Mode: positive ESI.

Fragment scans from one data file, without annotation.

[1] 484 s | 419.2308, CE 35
315.167	100
316.176	30
419.230	55

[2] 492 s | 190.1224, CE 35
86.993	6
100.025	13
105.004	6
110.009	12
118.035	5
128.019	100
146.030	22
151.035	8
166.981	8
190.123	15

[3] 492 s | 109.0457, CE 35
69.046	100

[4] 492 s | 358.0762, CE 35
90.978	6
109.045	100
198.044	17
202.966	19
217.990	55
219.987	31
233.013	88
234.017	12
235.010	50
358.077	43

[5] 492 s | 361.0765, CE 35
109.045	100
110.050	14
200.044	12
204.963	18
219.986	59
221.987	15
235.010	94
236.013	13
237.007	20
361.077	11

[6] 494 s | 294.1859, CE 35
86.061	73
90.978	37
123.026	15
154.159	100
294.186	88

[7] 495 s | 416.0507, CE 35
109.045	36
134.074	14
149.062	14
164.083	23
260.946	11
275.964	73
276.973	9
290.988	100
291.996	13
416.052	43

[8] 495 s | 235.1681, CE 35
101.061	15
152.949	13
170.958	25
192.084	15
194.096	100
217.110	9

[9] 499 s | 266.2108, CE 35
59.050	12
90.978	12
98.985	71
177.093	8
179.107	15
193.123	34
206.130	39
221.154	100
222.160	11
266.212	29

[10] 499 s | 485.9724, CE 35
72.082	100
226.063	13
255.069	20
334.977	17
485.973	36

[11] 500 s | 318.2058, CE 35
135.044	63
168.175	42
318.206	100

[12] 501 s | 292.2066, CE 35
84.082	28
86.098	19
123.026	38
292.207	100
